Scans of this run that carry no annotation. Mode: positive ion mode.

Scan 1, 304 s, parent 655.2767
| m/z | rel. int. |
|---|---|
| 655.275 | 999 |
| 653.410 | 53 |
| 653.283 | 31 |
| 652.415 | 111 |
| 652.322 | 37 |
| 635.491 | 36 |
| 634.400 | 49 |
| 582.241 | 31 |
| 483.210 | 31 |
| 418.191 | 39 |
| 367.169 | 41 |
| 361.131 | 31 |
| 301.156 | 41 |
| 238.105 | 76 |
| 180.099 | 74 |
| 124.073 | 46 |

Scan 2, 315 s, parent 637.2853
| m/z | rel. int. |
|---|---|
| 637.286 | 528 |
| 432.179 | 49 |
| 431.178 | 219 |
| 430.174 | 94 |
| 429.165 | 218 |
| 366.147 | 42 |
| 347.129 | 85 |
| 346.149 | 60 |
| 345.145 | 106 |
| 337.145 | 75 |
| 335.134 | 141 |
| 329.148 | 125 |
| 319.127 | 45 |
| 315.163 | 45 |
| 303.168 | 90 |
| 303.135 | 119 |
| 302.155 | 110 |
| 301.153 | 999 |
| 289.151 | 64 |
| 288.148 | 73 |
| 275.137 | 70 |
| 273.122 | 44 |
| 257.163 | 50 |
| 257.129 | 68 |
| 224.064 | 61 |
| 207.111 | 73 |
| 192.098 | 58 |
| 180.100 | 53 |

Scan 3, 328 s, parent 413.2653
| m/z | rel. int. |
|---|---|
| 413.265 | 999 |
| 411.253 | 77 |
| 411.205 | 51 |
| 396.325 | 75 |
| 271.203 | 59 |
| 247.168 | 55 |
| 185.133 | 56 |
| 183.108 | 68 |
| 147.115 | 56 |
| 143.084 | 56 |
| 135.113 | 115 |
| 119.086 | 68 |
| 109.101 | 57 |
| 93.069 | 53 |

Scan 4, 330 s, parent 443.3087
| m/z | rel. int. |
|---|---|
| 443.314 | 441 |
| 441.311 | 999 |
| 423.298 | 150 |
| 351.235 | 53 |
| 287.200 | 80 |
| 255.210 | 133 |
| 185.129 | 46 |
| 175.147 | 46 |
| 166.080 | 53 |
| 165.089 | 47 |
| 163.147 | 49 |
| 163.116 | 47 |
| 160.074 | 64 |
| 151.070 | 49 |
| 145.101 | 60 |
| 135.116 | 90 |
| 133.102 | 61 |

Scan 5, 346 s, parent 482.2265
| m/z | rel. int. |
|---|---|
| 482.226 | 851 |
| 469.340 | 125 |
| 469.208 | 37 |
| 468.210 | 350 |
| 467.205 | 999 |
| 452.181 | 98 |
| 423.214 | 106 |
| 422.207 | 84 |
| 409.198 | 161 |
| 408.189 | 197 |
| 407.184 | 92 |
| 394.186 | 60 |
| 348.167 | 51 |
| 344.128 | 43 |
| 343.129 | 191 |
| 335.162 | 77 |
| 334.153 | 36 |
| 301.152 | 89 |
| 300.142 | 82 |
| 299.139 | 534 |
| 271.102 | 51 |
| 205.123 | 39 |
| 203.138 | 43 |
| 189.125 | 55 |
| 175.111 | 44 |
| 165.091 | 36 |
| 149.095 | 64 |
| 135.111 | 39 |

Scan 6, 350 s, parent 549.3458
| m/z | rel. int. |
|---|---|
| 547.359 | 238 |
| 546.342 | 90 |
| 533.269 | 60 |
| 530.358 | 27 |
| 529.346 | 27 |
| 513.353 | 48 |
| 426.266 | 73 |
| 425.267 | 26 |
| 424.258 | 46 |
| 304.170 | 61 |
| 303.170 | 214 |
| 301.184 | 41 |
| 300.182 | 123 |
| 299.173 | 147 |
| 275.136 | 45 |
| 260.180 | 60 |
| 259.179 | 342 |
| 243.151 | 28 |
| 239.136 | 28 |
| 229.155 | 31 |
| 181.103 | 148 |
| 180.100 | 999 |
| 175.109 | 47 |
| 151.072 | 26 |
| 136.110 | 477 |
| 133.100 | 39 |
| 125.075 | 26 |
| 124.073 | 55 |

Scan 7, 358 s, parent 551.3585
| m/z | rel. int. |
|---|---|
| 551.364 | 39 |
| 549.361 | 69 |
| 548.366 | 72 |
| 531.367 | 37 |
| 427.280 | 46 |
| 426.270 | 81 |
| 305.184 | 42 |
| 293.097 | 24 |
| 260.182 | 38 |
| 259.180 | 229 |
| 182.108 | 40 |
| 181.104 | 163 |
| 180.100 | 999 |
| 179.103 | 22 |
| 163.150 | 30 |
| 145.097 | 23 |
| 139.108 | 22 |
| 137.116 | 22 |
| 136.110 | 257 |
| 124.075 | 26 |
| 119.083 | 45 |
| 95.082 | 42 |
| 93.067 | 23 |

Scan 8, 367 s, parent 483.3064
| m/z | rel. int. |
|---|---|
| 483.307 | 999 |
| 481.296 | 37 |
| 337.270 | 26 |
| 335.240 | 29 |
| 334.238 | 36 |
| 333.240 | 213 |
| 206.123 | 31 |
| 151.072 | 52 |
| 150.100 | 28 |
| 149.094 | 42 |
| 109.100 | 53 |
| 105.068 | 45 |
| 95.083 | 39 |

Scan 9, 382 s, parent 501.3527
| m/z | rel. int. |
|---|---|
| 501.353 | 999 |
| 499.370 | 337 |
| 498.325 | 121 |
| 337.270 | 118 |
| 334.244 | 26 |
| 161.129 | 44 |

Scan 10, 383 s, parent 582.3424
| m/z | rel. int. |
|---|---|
| 579.321 | 25 |
| 358.278 | 25 |
| 357.278 | 134 |
| 275.199 | 26 |
| 247.172 | 22 |
| 211.143 | 24 |
| 209.060 | 84 |
| 208.058 | 615 |
| 191.051 | 27 |
| 190.048 | 535 |
| 163.056 | 149 |
| 162.053 | 999 |
| 161.130 | 68 |
| 155.066 | 21 |

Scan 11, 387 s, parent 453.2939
| m/z | rel. int. |
|---|---|
| 453.292 | 999 |
| 436.281 | 38 |
| 435.283 | 102 |
| 391.288 | 34 |
| 367.264 | 123 |
| 366.261 | 310 |
| 227.062 | 61 |
| 189.162 | 42 |
| 140.028 | 32 |
| 128.030 | 83 |

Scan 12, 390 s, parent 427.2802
| m/z | rel. int. |
|---|---|
| 427.281 | 999 |
| 191.106 | 137 |
| 177.088 | 82 |
| 151.076 | 57 |
| 145.059 | 48 |

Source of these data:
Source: Homo sapiens
Mass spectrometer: maXis
Preparation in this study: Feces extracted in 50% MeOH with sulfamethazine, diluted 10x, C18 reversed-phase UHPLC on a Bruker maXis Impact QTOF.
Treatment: no buffer
Material: feces
Method: C18 RP-UHPLC, Bruker maXis Impact
Extract: 50% methanol
Clinical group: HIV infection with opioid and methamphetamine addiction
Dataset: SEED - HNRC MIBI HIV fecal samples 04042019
